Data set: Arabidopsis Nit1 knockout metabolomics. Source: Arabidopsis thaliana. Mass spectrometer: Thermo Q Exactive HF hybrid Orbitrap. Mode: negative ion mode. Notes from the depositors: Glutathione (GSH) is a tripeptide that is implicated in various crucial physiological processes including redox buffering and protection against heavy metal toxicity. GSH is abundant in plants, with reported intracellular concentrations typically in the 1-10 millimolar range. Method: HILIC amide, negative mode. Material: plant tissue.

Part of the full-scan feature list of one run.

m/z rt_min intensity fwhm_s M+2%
85.028 1.28 6.6e5 2 -
151.039 1.28 5.2e5 2 -
169.050 1.28 5.1e5 3 -
221.045 1.28 3.9e5 2 -
427.088 1.28 3.6e5 2 -
153.868 1.28 3.6e5 3 -
198.040 1.28 3.5e5 2 -
335.848 1.28 2.9e5 2 -
187.097 1.28 2.7e5 3 -
333.851 1.28 2.7e5 2 -
321.062 1.28 2.7e5 2 -
236.005 1.29 3.5e6 2 -
210.982 1.29 3.3e6 2 -
173.008 1.29 1.5e6 2 -
68.013 1.29 9.4e5 5 -
139.039 1.29 7.8e5 3 -
177.999 1.29 6.5e5 1 -
215.128 1.29 6.0e5 2 -
791.497 1.29 5.6e5 2 15
71.012 1.29 4.0e5 2 -
275.041 1.29 3.3e5 2 -
193.050 1.29 3.2e5 2 -
122.035 1.30 2.0e6 1 -
227.031 1.30 6.3e5 2 -
229.035 1.30 5.0e5 2 -
279.124 1.30 4.5e5 2 -
265.012 1.30 4.4e5 2 -
180.015 1.31 1.6e6 2 -
282.066 1.31 6.7e5 2 -
185.008 1.31 3.2e5 6 -
157.050 1.31 1.7e6 2 -
209.989 1.31 8.1e5 3 -
236.096 1.31 5.8e5 2 -
277.075 1.31 4.8e5 4 -
99.007 1.31 3.5e5 4 -
113.060 1.31 3.4e5 2 -
154.998 1.31 3.0e5 2 -
146.965 1.31 2.6e5 3 -
128.982 1.32 2.1e6 2 -
224.953 1.32 7.3e5 3 -
225.113 1.32 5.1e5 3 -
252.900 1.32 3.7e5 2 -
93.033 1.32 3.4e5 2 -
131.070 1.32 2.6e5 4 -
80.946 1.32 2.6e5 2 -
126.952 1.33 1.3e6 2 -
165.999 1.33 1.0e6 2 -
201.113 1.33 9.0e5 2 -
228.160 1.33 7.6e5 2 -
417.060 1.34 4.0e6 2 31
381.083 1.34 2.5e6 2 -
427.088 1.34 1.9e6 2 -
444.079 1.34 1.8e6 2 -
198.113 1.34 1.4e6 2 -
495.076 1.34 8.9e5 2 -
193.013 1.34 3.2e5 2 -
334.093 1.35 4.0e6 1 -
397.089 1.35 3.8e6 1 -
165.018 1.35 3.4e6 2 -
372.067 1.35 2.4e6 1 -
132.867 1.35 7.3e5 7 -
126.019 1.35 3.9e5 2 -
199.097 1.35 3.5e5 2 -
234.077 1.35 3.1e5 1 -
216.066 1.35 3.0e5 3 -
121.028 1.35 2.5e5 3 -
138.055 1.36 3.6e6 2 -
173.081 1.36 1.5e6 1 -
190.054 1.36 1.1e6 1 -
295.122 1.36 7.5e5 1 -
182.045 1.36 7.2e5 2 -
113.995 1.36 6.1e5 2 -
155.034 1.36 4.9e5 2 -
289.022 1.36 4.6e5 3 -
341.179 1.36 3.9e5 2 -
355.195 1.36 3.2e5 1 -
279.091 1.36 3.6e6 2 -
178.017 1.36 3.6e6 1 -
84.950 1.36 3.0e6 1 -
177.040 1.36 2.5e6 2 -
285.979 1.36 1.9e6 1 -
433.057 1.36 1.8e6 1 -
240.019 1.36 1.3e6 1 -
115.075 1.36 9.7e5 1 -
159.065 1.36 9.5e5 2 -
281.107 1.36 6.7e5 1 -
112.998 1.36 5.1e5 3 -
154.998 1.36 5.0e5 2 -
128.009 1.36 4.8e5 1 -
166.050 1.36 3.6e5 1 -
156.029 1.36 3.4e5 2 -
449.146 1.36 3.4e5 1 -
301.014 1.36 2.9e5 3 -
113.023 1.36 2.8e5 2 -
115.002 1.37 3.8e6 2 -
304.083 1.37 3.6e6 2 -
117.018 1.37 3.1e6 2 -
99.008 1.37 2.3e6 1 -
314.013 1.37 1.9e6 2 -
129.018 1.37 1.5e6 2 -
